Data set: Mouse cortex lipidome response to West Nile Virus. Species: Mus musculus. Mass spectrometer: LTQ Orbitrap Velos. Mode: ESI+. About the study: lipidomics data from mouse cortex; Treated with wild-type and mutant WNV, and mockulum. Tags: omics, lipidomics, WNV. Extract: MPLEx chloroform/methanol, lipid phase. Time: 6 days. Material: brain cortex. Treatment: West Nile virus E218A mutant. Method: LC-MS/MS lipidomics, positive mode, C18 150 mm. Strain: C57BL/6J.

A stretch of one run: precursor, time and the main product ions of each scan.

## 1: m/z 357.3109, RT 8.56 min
#1 285.2173   100
#2 339.2824   99
#3 196.1426   73
#4 200.1775   67
#5 182.1655   61
#6 292.2936   57
#7 214.1716   53
#8 340.2090   24
#9 294.3174   18
#10 172.1631   18
#11 158.1641   11
#12 274.0399   9
#13 165.1543   9
#14 287.1401   9
#15 307.2846   9
#16 323.3519   8
#17 293.3388   8
#18 212.2263   8

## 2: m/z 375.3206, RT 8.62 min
#1 357.1968   100
#2 233.0769   59
#3 358.0557   26
#4 239.0907   15
#5 263.0132   14
#6 261.0322   12
#7 205.9419   12
#8 204.9238   11
#9 109.0500   11
#10 319.2322   10
#11 290.2885   10
#12 213.2203   9
#13 217.9435   8
#14 330.1271   8
#15 330.9816   7
#16 188.9846   7
#17 277.0571   7
#18 339.0901   6

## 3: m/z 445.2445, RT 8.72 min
#1 221.1101   100
#2 193.1218   64
#3 413.2256   18
#4 128.9531   16
#5 233.0845   13
#6 206.0724   12
#7 360.2471   10
#8 289.1097   9
#9 427.2169   9
#10 249.0786   7
#11 358.2314   5
#12 409.2059   4
#13 342.2356   4
#14 133.0762   4

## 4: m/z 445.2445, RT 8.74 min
#1 413.2458   100
#2 427.3078   71
#3 428.6852   30
#4 221.1114   27
#5 360.2464   24
#6 288.9888   9
#7 399.2703   6
#8 409.2409   6
#9 410.2590   6
#10 261.1874   5
#11 387.2806   5
#12 207.1339   4
#13 400.0881   4

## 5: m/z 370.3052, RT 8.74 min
#1 334.2346   100
#2 328.0802   21
#3 208.1305   14
#4 220.1307   8
#5 194.1153   7
#6 327.0775   5
#7 128.9544   5
#8 328.1527   4

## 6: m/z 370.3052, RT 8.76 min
#1 334.3145   100
#2 352.1678   63
#3 325.2402   36
#4 307.1865   17
#5 294.3601   17
#6 335.2414   16
#7 353.2517   15
#8 238.1675   12
#9 338.2415   11
#10 208.1152   9
#11 310.3126   8
#12 328.2398   8
#13 312.1969   6
#14 254.2806   6
#15 194.1737   5
#16 220.1566   5
#17 286.3405   5

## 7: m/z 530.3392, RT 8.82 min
#1 530.3455   100
#2 220.9962   28
#3 513.3291   8
#4 512.2388   7
#5 323.2874   4
#6 485.2613   3
#7 359.2538   3
#8 467.2352   2
#9 222.1136   2
#10 294.2503   2
#11 472.2015   2
#12 276.1629   1
#13 495.4149   1
#14 341.2375   1

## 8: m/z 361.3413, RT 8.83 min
#1 263.2363   100
#2 359.2350   86
#3 280.2623   82
#4 343.2431   65
#5 298.2732   52
#6 206.0721   42
#7 343.1558   41
#8 245.2270   38
#9 281.2466   37
#10 207.1102   36
#11 278.1128   32
#12 191.1149   30
#13 200.1429   28
#14 329.2309   26
#15 278.1893   24
#16 341.2252   23
#17 232.2217   22
#18 147.1165   20

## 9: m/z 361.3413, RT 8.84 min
#1 343.1608   100
#2 316.2886   73
#3 344.1701   22
#4 301.0955   20
#5 329.1895   20
#6 278.0918   19
#7 222.9829   14
#8 289.3035   12
#9 262.1478   8
#10 207.8466   8
#11 233.1009   7
#12 359.3621   7
#13 191.0695   6
#14 303.3338   6
#15 314.1880   6
#16 304.0659   6
#17 298.2635   6
#18 274.7652   6

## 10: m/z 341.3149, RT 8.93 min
#1 323.2545   100
#2 258.1777   44
#3 170.1243   29
#4 199.1340   26
#5 324.9839   18
#6 324.2715   15
#7 182.0821   15
#8 276.2048   14
#9 212.2509   13
#10 163.0197   12
#11 277.2553   12
#12 259.1587   12
#13 253.3185   10
#14 255.2242   10
#15 180.9028   9
#16 171.0019   9
#17 123.0941   8
#18 209.0897   7

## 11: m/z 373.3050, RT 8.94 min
#1 355.2764   100
#2 356.2766   58
#3 187.1880   21
#4 292.3587   20
#5 227.0961   17
#6 275.3130   17
#7 290.1147   16
#8 293.2401   12
#9 273.1685   10
#10 257.1772   7
#11 357.3994   7
#12 312.2238   5
#13 261.2048   5
#14 216.0913   5
#15 171.1851   5
#16 328.1280   5
#17 328.9432   4

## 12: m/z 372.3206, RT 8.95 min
#1 354.2701   100
#2 327.1456   90
#3 356.1905   70
#4 334.2873   67
#5 355.4075   46
#6 336.3151   40
#7 260.0575   33
#8 290.1784   32
#9 256.1578   30
#10 206.1575   21
#11 228.0545   15
#12 357.3367   15
#13 222.0665   13
#14 294.2646   12
#15 170.0980   11
#16 327.9350   11
#17 233.0144   10
#18 286.9430   10

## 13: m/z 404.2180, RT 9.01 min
#1 321.1715   100
#2 387.2178   49
#3 221.1095   19
#4 206.0729   16
#5 128.9529   15
#6 261.2468   7
#7 93.0698   7
#8 265.2253   7
#9 237.1970   7
#10 244.1630   6
#11 271.3056   6
#12 389.1938   6
#13 296.7278   6
#14 116.8448   6
#15 151.8978   5
#16 344.9153   5
#17 198.8121   5
#18 154.0191   5

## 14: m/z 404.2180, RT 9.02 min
#1 387.2513   100
#2 386.3469   68
#3 321.1873   54
#4 370.2597   20
#5 380.2014   14
#6 385.4056   11
#7 320.0585   11
#8 287.1581   11
#9 278.2497   10
#10 348.3284   9
#11 318.8809   8
#12 346.1840   7
#13 263.0582   7
#14 195.2088   7
#15 252.2534   7
#16 277.3126   7
#17 341.1988   5
#18 250.1229   5

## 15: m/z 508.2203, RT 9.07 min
#1 407.1006   100
#2 351.0390   27
#3 463.1600   11
#4 128.9531   10
#5 275.0110   7
#6 503.1856   5
#7 463.5161   5
#8 286.3564   4
#9 222.1438   4
#10 411.3145   4
#11 370.7439   4
#12 295.7434   4
#13 268.0649   4
#14 270.8357   4

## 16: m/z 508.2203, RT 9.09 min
#1 463.1288   100
#2 490.3449   27
#3 491.3032   11
#4 194.9890   9
#5 422.9608   8
#6 489.5182   7
#7 476.1563   7
#8 445.1973   4
#9 464.1401   4

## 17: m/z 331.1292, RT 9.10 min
#1 274.9873   100
#2 174.9279   58
#3 230.9775   36
#4 226.9580   8
#5 181.0756   5

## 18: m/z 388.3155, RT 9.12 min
#1 332.1329   100
#2 331.1294   27
#3 175.0148   5

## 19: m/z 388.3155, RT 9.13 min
#1 332.0833   100
#2 343.1448   41
#3 331.1074   28
#4 278.1754   24
#5 296.2195   11

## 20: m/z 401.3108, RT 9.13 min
#1 383.3302   100
#2 233.0843   82
#3 179.0607   69
#4 214.1791   69
#5 206.0716   57
#6 383.1861   48
#7 236.0836   47
#8 365.3233   41
#9 215.1839   40
#10 175.1108   32
#11 281.9922   32
#12 340.3026   31
#13 128.9541   31
#14 161.1322   30
#15 318.1306   29
#16 226.0894   28
#17 365.1920   26
#18 232.2487   25

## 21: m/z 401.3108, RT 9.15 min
#1 383.2980   100
#2 236.1199   27
#3 384.1393   16
#4 355.3948   15
#5 195.1129   14
#6 365.3079   14
#7 153.0972   10
#8 301.1628   8
#9 242.9887   8
#10 323.0110   7
#11 203.1672   7
#12 363.2008   6
#13 356.2899   6
#14 233.1284   6
#15 327.2622   5
#16 325.0190   5
#17 251.2020   5
#18 285.3007   5

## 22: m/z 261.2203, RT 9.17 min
#1 243.1589   100
#2 163.1891   16
#3 149.0486   12
#4 177.1362   12
#5 135.1193   10
#6 161.1939   8
#7 173.1945   8
#8 187.0826   8
#9 147.0623   6
#10 121.0960   6
#11 233.1808   5
#12 159.0721   4

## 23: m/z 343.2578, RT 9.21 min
#1 294.3015   100
#2 325.2126   51
#3 181.1098   31
#4 184.0910   19
#5 172.1641   17
#6 225.1494   14
#7 287.0648   12
#8 164.1725   11
#9 260.1489   11
#10 280.1356   10
#11 277.2092   10
#12 279.2403   9
#13 194.0472   9
#14 196.2067   8
#15 290.2180   7
#16 139.1223   7
#17 72.0972   7
#18 315.2103   6

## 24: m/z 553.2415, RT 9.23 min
#1 495.2457   100
#2 535.3685   30
#3 536.3298   16
#4 477.4575   15
#5 294.3094   11
#6 463.4028   7
#7 508.3755   6
#8 224.1674   6
#9 449.4217   6
#10 494.5533   6
#11 496.3071   6
#12 521.4934   6
#13 455.1630   5
#14 534.4272   5
#15 512.1096   4
#16 490.5266   4
#17 517.2976   4
#18 543.8331   4

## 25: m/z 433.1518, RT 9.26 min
#1 377.0548   100
#2 388.1794   69
#3 320.9984   40
#4 279.0455   34
#5 335.1772   21
#6 245.0192   14
#7 387.1756   13
#8 223.0070   11
#9 215.0673   10
#10 322.9051   5
#11 415.2565   5

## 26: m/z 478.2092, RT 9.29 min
#1 337.2723   100
#2 224.9886   63
#3 164.9192   55
#4 252.1410   32
#5 124.9386   29
#6 225.9921   27
#7 433.1524   26
#8 251.1402   22
#9 198.0587   18
#10 376.7829   18
#11 394.0866   18
#12 337.0262   18
#13 179.9655   17
#14 397.0354   17
#15 282.0910   16
#16 99.8640   15

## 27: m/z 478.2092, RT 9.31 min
#1 433.1469   100
#2 460.3382   32
#3 337.2538   19
#4 461.2501   12
#5 422.1912   6
#6 423.2054   4

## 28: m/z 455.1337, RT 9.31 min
#1 455.1347   100
#2 221.1102   2
#3 375.1699   1
#4 409.2750   1
#5 437.2675   1
#6 233.0839   1

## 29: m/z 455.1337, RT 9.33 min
#1 437.2504   100
#2 409.2815   43
#3 438.1783   33
#4 436.3840   28
#5 410.2601   16
#6 355.9154   12
#7 375.2962   12
#8 339.1313   12
#9 282.2547   10
#10 397.3560   10
#11 235.1149   9
#12 446.8102   9
#13 395.2772   8
#14 391.1440   8
#15 341.2393   8
#16 366.9010   7
#17 273.2368   7
#18 382.2647   6

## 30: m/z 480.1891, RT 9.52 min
#1 164.9202   100
#2 407.0994   15
#3 480.1825   13
#4 309.2518   10
#5 462.1782   8
#6 170.1169   8
#7 128.9538   7
#8 323.9615   5
#9 193.9002   4
#10 359.3186   4

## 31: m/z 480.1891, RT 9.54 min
#1 463.2018   100
#2 462.3655   75
#3 461.4990   29
#4 435.4098   21
#5 445.3286   11
#6 448.2474   8
#7 164.9619   7
#8 444.4139   7
#9 424.2414   6
#10 395.0534   5
#11 338.2347   5

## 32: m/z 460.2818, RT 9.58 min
#1 415.2088   100
#2 405.1408   92
#3 442.4481   27
#4 397.1891   15
#5 443.2747   14
#6 375.0639   5
#7 410.0599   5
#8 361.3272   4

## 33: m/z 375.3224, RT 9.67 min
#1 330.1980   100
#2 170.0526   58
#3 172.0746   30
#4 357.2755   11
#5 143.0383   8
#6 155.0280   7
#7 135.1036   7
#8 144.0497   7
#9 188.1510   6
#10 153.0404   6
#11 152.0053   5
#12 189.0498   4
#13 141.0898   4

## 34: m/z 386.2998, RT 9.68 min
#1 341.2074   100
#2 331.0939   58
#3 323.2366   41
#4 368.3311   14
#5 369.2683   7
#6 292.3631   5
#7 294.2472   4

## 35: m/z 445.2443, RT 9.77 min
#1 427.2132   100
#2 429.1599   64
#3 360.2873   41
#4 428.2863   20
#5 413.2601   18
#6 409.2762   13
#7 386.9400   8
#8 341.1383   8
#9 288.9465   7
#10 382.1440   7
#11 221.0578   7
#12 399.4248   7
#13 381.2575   6
#14 400.2035   6
#15 411.2929   5
#16 400.9921   5
#17 274.2404   5
#18 363.0572   5

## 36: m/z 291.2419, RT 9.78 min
#1 274.1225   100
#2 273.1057   56
#3 208.0350   19
#4 263.3308   16
#5 206.0497   14
#6 221.1281   12
#7 245.2425   10
#8 255.2901   10
#9 231.0776   10
#10 217.1949   10
#11 235.1465   9
#12 170.2041   8
#13 163.0382   7
#14 137.1309   6
#15 247.1264   6
#16 256.1759   5

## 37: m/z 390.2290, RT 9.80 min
#1 237.1448   100
#2 220.0340   85
#3 359.1732   41
#4 373.2104   36
#5 293.0727   32
#6 372.2083   25
#7 249.0409   21
#8 345.0996   18
#9 184.0346   17
#10 278.2281   12
#11 342.1828   9
#12 354.2422   6
#13 263.1632   5

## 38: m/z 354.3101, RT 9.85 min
#1 103.0655   100
#2 175.0938   88
#3 337.2132   53
#4 336.2773   19
#5 309.1006   7
#6 267.0006   5
#7 194.1302   4

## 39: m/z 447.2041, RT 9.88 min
#1 447.2052   100
#2 353.1873   27
#3 391.1430   15
#4 430.3309   8
#5 413.3044   8
#6 297.1247   3
#7 165.0309   3
#8 318.2423   2
#9 332.2581   2
#10 412.3206   2
#11 241.0620   1
#12 395.2941   1
#13 315.2312   1

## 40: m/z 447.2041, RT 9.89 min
#1 391.0918   100
#2 430.3056   90
#3 353.1704   73
#4 429.2486   9
#5 349.2246   9
#6 413.3438   7
#7 412.2697   7
#8 391.8769   5
#9 297.1442   5

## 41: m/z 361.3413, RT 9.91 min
#1 316.3121   100
#2 343.2801   73
#3 223.0275   25
#4 344.2044   23
#5 315.2994   11
#6 269.3289   10
#7 329.2938   10
#8 333.1748   8
#9 235.0739   7
#10 246.1055   6
#11 278.0950   6
#12 171.0934   6
#13 203.2051   6
#14 206.0109   5
#15 342.3391   4
#16 262.1832   4
#17 226.1021   4

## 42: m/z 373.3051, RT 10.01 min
#1 336.2512   100
#2 255.2306   73
#3 128.9533   60
#4 149.0942   50
#5 184.9945   43
#6 246.2579   42
#7 366.7046   41
#8 179.1438   40
#9 162.1325   39
#10 291.0867   37
#11 306.8884   34
#12 366.0040   33
#13 180.1550   33

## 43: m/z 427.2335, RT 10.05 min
#1 269.1220   100
#2 287.1873   27
#3 409.3488   16
#4 129.0367   14
#5 110.9560   5
#6 381.1956   5

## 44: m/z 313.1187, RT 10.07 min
#1 257.0138   100
#2 83.1055   36
#3 295.2707   13
#4 175.0056   12
#5 227.0175   7
#6 296.2407   5

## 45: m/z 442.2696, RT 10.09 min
#1 424.2452   100
#2 360.2465   80
#3 425.3108   40
#4 397.3025   39
#5 382.2465   27
#6 379.2214   18
#7 236.0803   17
#8 410.1615   16
#9 270.1874   15
#10 340.2040   14
#11 283.2490   12
#12 319.3291   12
#13 288.1776   11
#14 357.1961   11
#15 323.2060   11
#16 369.3214   10
#17 339.2480   9
#18 408.2085   8

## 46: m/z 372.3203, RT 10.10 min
#1 316.1095   100
#2 327.1783   54
#3 354.2041   52
#4 356.0959   50
#5 336.2170   46
#6 355.1747   36
#7 300.2277   34
#8 260.1888   19
#9 315.1375   17
#10 129.0711   9
#11 309.0240   7
#12 147.0331   7
#13 314.0397   6
#14 318.3394   5
#15 340.3266   5
#16 171.1401   5
#17 253.9985   5
#18 272.1180   5

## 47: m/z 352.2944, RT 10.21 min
#1 152.0679   100
#2 166.0834   91
#3 210.1095   44
#4 123.0650   26
#5 94.0263   24
#6 124.0729   23
#7 335.2925   12
#8 236.1256   11
#9 180.0989   9
#10 165.1116   9
#11 109.0256   8
#12 295.2725   7
#13 184.0250   6
#14 198.0407   6
#15 254.1035   5
#16 151.0957   5

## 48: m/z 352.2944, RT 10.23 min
#1 335.3740   100
#2 334.1519   81
#3 210.1458   70
#4 152.0496   61
#5 314.3440   35
#6 264.9901   35
#7 277.2846   33
#8 266.1889   31
#9 166.1148   30
#10 208.0569   28
#11 236.1051   25
#12 222.0050   24
#13 268.9322   24
#14 251.1803   21
#15 198.2197   20
#16 152.9935   19
#17 181.0009   16
#18 165.0863   15

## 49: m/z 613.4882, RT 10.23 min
#1 318.2264   100
#2 300.2157   23
#3 336.2372   11
#4 577.4565   9
#5 527.2126   7

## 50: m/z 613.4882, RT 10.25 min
#1 595.4393   100
#2 577.4277   88
#3 358.0177   10
#4 357.0372   10
#5 356.0529   8
#6 527.2789   5

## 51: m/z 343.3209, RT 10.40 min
#1 325.2471   100
#2 343.3227   66
#3 326.2710   31
#4 183.0392   20
#5 255.2403   14
#6 189.0468   12
#7 184.9934   11
#8 229.1185   11
#9 278.2852   9
#10 216.8690   8
#11 259.2902   8
#12 239.1268   6
#13 253.1266   6
#14 333.1263   5
#15 151.0284   4

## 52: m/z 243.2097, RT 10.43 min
#1 173.0611   100
#2 187.1665   74
#3 159.0063   47
#4 161.1878   39
#5 201.1660   34
#6 215.1148   32
#7 145.0168   29
#8 175.1528   24
#9 131.0334   23
#10 147.0227   20
#11 121.0756   16
#12 132.9918   16
#13 135.0493   14
#14 119.1217   7
#15 149.0809   6
#16 109.1242   5
#17 163.1333   4

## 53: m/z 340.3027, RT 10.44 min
#1 338.2058   100
#2 322.2107   89
#3 240.1329   45
#4 228.1324   18
#5 316.2247   11
#6 206.1140   9
#7 194.1150   8
#8 228.0968   5
#9 246.1464   5
#10 128.9525   5

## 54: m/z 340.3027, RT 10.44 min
#1 322.2430   100
#2 338.2584   16
#3 240.1269   13
#4 228.1923   12
#5 216.0588   8
#6 100.9576   5
#7 283.7422   4
#8 323.1908   4

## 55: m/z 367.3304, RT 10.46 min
#1 294.2215   100
#2 349.2163   49
#3 225.1259   12
#4 321.3052   7
#5 295.2820   5
#6 335.3034   4

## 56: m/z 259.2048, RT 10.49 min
#1 241.2135   100
#2 231.2376   43
#3 189.1463   20
#4 175.1312   19
#5 161.1376   17
#6 170.9958   12
#7 242.2337   6
#8 173.1043   5
#9 145.1424   4

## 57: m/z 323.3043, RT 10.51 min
#1 278.2020   100
#2 306.1750   12
#3 305.2440   10
#4 261.1654   10

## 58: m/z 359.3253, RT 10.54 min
#1 314.2108   100
#2 233.0951   46
#3 341.1552   45
#4 296.2677   20
#5 342.1352   18
#6 313.3015   15
#7 206.0424   7
#8 249.1416   7
#9 295.3387   7
#10 278.1172   6
#11 121.0927   5
#12 304.2628   5
#13 125.0900   5
#14 300.2648   5
#15 220.1682   4
#16 327.1791   4

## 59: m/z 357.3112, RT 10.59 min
#1 312.2069   100
#2 339.2948   32
#3 294.2392   18
#4 340.2255   14
#5 299.2619   11
#6 125.1222   6
#7 244.0912   6
#8 220.1841   6

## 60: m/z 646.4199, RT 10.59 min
#1 313.1180   100
#2 334.2369   31
#3 194.1129   24
#4 275.8982   15
#5 205.8246   14
#6 334.6548   13

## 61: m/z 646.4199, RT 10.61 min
#1 369.2155   100
#2 629.4629   62
#3 278.2554   60
#4 628.3932   46
#5 351.2594   30
#6 313.2096   29
#7 509.3211   22
#8 637.6580   19
#9 601.2228   19
#10 374.2491   18
#11 350.2438   17
#12 596.3944   17
#13 602.2014   17
#14 375.3115   15
#15 614.6049   14
#16 559.2549   12
#17 334.3684   12
#18 243.2975   12

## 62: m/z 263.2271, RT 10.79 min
#1 245.1972   100
#2 165.1415   14
#3 123.1131   8
#4 175.1336   7
#5 151.1295   7
#6 109.1440   7
#7 189.2009   6
#8 133.0269   6
#9 164.0950   4
#10 137.0602   4

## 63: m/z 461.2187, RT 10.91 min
#1 461.2205   100
#2 353.1867   58
#3 405.1577   21
#4 165.0307   13
#5 297.1242   6
#6 427.3198   4
#7 241.0614   3
#8 444.3460   3

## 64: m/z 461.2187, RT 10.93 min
#1 405.1416   100
#2 353.1602   81
#3 461.2143   70
#4 444.3092   48
#5 443.2889   22
#6 416.2684   8
#7 363.2701   5
#8 354.2167   4

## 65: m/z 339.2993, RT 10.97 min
#1 294.2655   100
#2 322.3059   28
#3 321.3990   20
#4 227.1589   13
#5 134.0908   12
#6 307.3158   9
#7 209.9756   9
#8 192.0535   8
#9 283.1555   8
#10 293.3227   7
#11 237.2695   7
#12 242.1800   7
#13 138.8886   6
#14 297.2592   5
#15 311.0857   5
#16 238.1650   5
#17 304.1933   5

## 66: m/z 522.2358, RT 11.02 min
#1 449.0795   100
#2 505.1855   56
#3 504.3022   40
#4 466.1786   12
#5 462.1992   10
#6 505.8743   8
#7 464.3445   7
#8 490.3373   5
#9 227.0538   5
#10 459.3638   4

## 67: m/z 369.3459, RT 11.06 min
#1 327.0771   100
#2 313.1189   38
#3 227.0458   35
#4 369.3498   17
#5 328.0804   10
#6 257.0566   9
#7 94.0133   5
#8 334.2349   4
#9 318.0233   4

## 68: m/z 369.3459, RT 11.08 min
#1 313.1370   100
#2 327.1156   56
#3 351.2545   31
#4 227.0464   28
#5 324.2549   26
#6 280.2184   20
#7 257.0533   12
#8 352.1977   11
#9 281.0051   10
#10 296.2145   7
#11 334.3080   7
#12 282.9857   6
#13 226.0932   6
#14 295.1352   5
#15 309.2134   5
#16 223.1024   4
#17 339.1380   4

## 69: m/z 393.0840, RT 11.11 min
#1 336.9872   100
#2 223.0475   15
#3 375.0520   8

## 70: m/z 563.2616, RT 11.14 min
#1 507.2721   100
#2 519.2433   92
#3 545.3040   88
#4 520.2763   67
#5 531.2672   46
#6 546.3494   38
#7 502.2749   33
#8 544.3356   26
#9 284.1975   24
#10 505.4539   22
#11 504.5162   21
#12 487.1417   19
#13 518.2685   18
#14 478.2060   16
#15 501.2285   15
#16 554.9094   14
#17 503.1109   13
#18 451.1270   12

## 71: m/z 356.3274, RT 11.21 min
#1 268.1439   100
#2 338.1866   89
#3 339.2405   59
#4 256.1633   30
#5 314.2342   28
#6 266.9801   27
#7 324.2285   27
#8 255.2420   26
#9 340.0362   23
#10 322.2881   20
#11 293.2717   18
#12 212.1689   17
#13 274.1851   16
#14 269.0008   14
#15 286.0401   14
#16 209.0999   12
#17 179.0821   10
#18 300.1925   10

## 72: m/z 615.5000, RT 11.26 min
#1 597.4395   100
#2 528.2885   37
#3 510.2201   24
#4 579.5557   24
#5 527.2810   9
#6 598.3483   8
#7 358.2097   5
#8 539.4009   5

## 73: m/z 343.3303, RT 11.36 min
#1 288.0705   100
#2 284.1126   37
#3 228.0493   32
#4 287.0669   29
#5 175.0151   24
#6 227.0455   14
#7 176.0182   7
#8 250.2393   7
#9 259.8891   7
#10 221.0759   7
#11 154.1556   6
#12 226.9208   6

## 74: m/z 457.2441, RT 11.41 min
#1 439.3164   100
#2 412.2636   19
#3 157.0768   19
#4 156.0471   16
#5 440.2440   14
#6 411.3096   13
#7 399.2077   10
#8 397.2433   10
#9 427.4227   8
#10 298.2031   8
#11 448.8029   7
#12 425.2104   6
#13 251.2533   6
#14 249.1479   6
#15 422.2738   6
#16 413.2097   5
#17 394.3136   5
#18 234.1654   5
